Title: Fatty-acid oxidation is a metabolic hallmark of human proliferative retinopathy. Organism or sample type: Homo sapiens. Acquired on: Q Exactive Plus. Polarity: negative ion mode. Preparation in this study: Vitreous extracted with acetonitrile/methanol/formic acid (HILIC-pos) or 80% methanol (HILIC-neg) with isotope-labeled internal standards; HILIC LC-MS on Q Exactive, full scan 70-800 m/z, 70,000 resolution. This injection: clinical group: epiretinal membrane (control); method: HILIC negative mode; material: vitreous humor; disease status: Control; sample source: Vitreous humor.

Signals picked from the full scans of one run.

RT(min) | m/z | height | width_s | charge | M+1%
15.63 | 89.024 | 1.9e6 | 2 | - | -
15.63 | 212.065 | 8.9e5 | 24 | - | -
15.64 | 110.000 | 2.4e5 | 19 | - | -
15.64 | 172.967 | 1.6e5 | 2 | - | -
15.65 | 91.985 | 1.9e5 | 19 | - | -
15.65 | 110.993 | 5.1e5 | 2 | - | -
15.65 | 78.967 | 2.2e5 | 5 | - | -
15.65 | 172.951 | 2.0e5 | 17 | - | -
15.65 | 207.060 | 1.5e5 | 12 | - | -
15.65 | 286.050 | 1.5e5 | 1 | - | -
15.65 | 186.965 | 1.5e5 | 15 | - | -
15.66 | 141.001 | 2.2e5 | 8 | - | -
15.66 | 175.036 | 3.4e5 | 8 | - | -
15.66 | 165.041 | 1.7e5 | 4 | - | -
15.68 | 109.996 | 8.5e5 | 10 | - | -
15.68 | 78.967 | 2.5e5 | 3 | - | -
15.68 | 110.993 | 6.3e5 | 2 | - | -
15.70 | 212.056 | 1.4e5 | 4 | - | -
15.70 | 155.002 | 1.2e6 | 6 | - | -
15.70 | 365.110 | 1.5e5 | 2 | - | -
15.72 | 78.967 | 2.6e5 | 2 | - | -
15.75 | 78.967 | 2.4e5 | 3 | - | -
15.75 | 110.993 | 5.6e5 | 2 | - | -
15.75 | 95.980 | 5.3e5 | 22 | - | -
15.76 | 175.036 | 3.4e5 | 8 | - | -
15.76 | 212.061 | 3.0e5 | 2 | - | -
15.76 | 207.060 | 1.6e5 | 12 | - | -
15.76 | 141.017 | 1.8e6 | 1 | - | -
15.77 | 155.002 | 1.1e6 | 5 | - | -
15.77 | 110.993 | 5.4e5 | 2 | - | -
15.79 | 141.017 | 1.7e6 | 2 | - | -
15.80 | 175.036 | 3.9e5 | 13 | - | -
15.80 | 172.950 | 2.0e5 | 13 | - | -
15.80 | 212.093 | 2.0e5 | 8 | - | -
15.80 | 186.965 | 1.6e5 | 9 | - | -
15.81 | 141.017 | 1.8e6 | 2 | - | -
15.81 | 110.993 | 6.6e5 | 3 | - | -
15.81 | 78.967 | 2.2e5 | 1 | - | -
15.81 | 148.989 | 2.0e5 | 6 | - | -
15.83 | 89.024 | 1.8e6 | 5 | - | -
15.83 | 78.967 | 2.6e5 | 1 | - | -
15.84 | 119.017 | 1.2e6 | 18 | - | -
15.86 | 141.001 | 1.7e5 | 1 | - | -
15.86 | 110.993 | 5.9e5 | 1 | - | -
15.86 | 78.967 | 2.6e5 | 4 | - | -
15.87 | 130.944 | 2.3e5 | 14 | - | -
15.88 | 108.999 | 2.4e5 | 3 | - | -
15.89 | 110.993 | 5.9e5 | 2 | - | -
15.89 | 141.017 | 1.9e6 | 4 | - | -
15.90 | 175.037 | 3.3e5 | 6 | - | -
15.90 | 207.060 | 1.5e5 | 5 | - | -
15.92 | 207.059 | 1.6e5 | 2 | - | -
15.92 | 89.024 | 1.9e6 | 6 | - | -
15.92 | 78.967 | 2.5e5 | 4 | - | -
15.93 | 212.086 | 8.7e5 | 17 | - | -
15.93 | 110.000 | 2.6e5 | 3 | - | -
15.93 | 141.001 | 2.1e5 | 4 | - | -
15.93 | 165.041 | 1.8e5 | 8 | - | -
15.94 | 175.036 | 3.6e5 | 6 | - | -
15.94 | 109.996 | 1.0e6 | 13 | - | -
15.96 | 207.060 | 1.6e5 | 5 | - | -
15.97 | 110.993 | 6.4e5 | 5 | - | -
15.98 | 109.996 | 8.9e5 | 1 | - | -
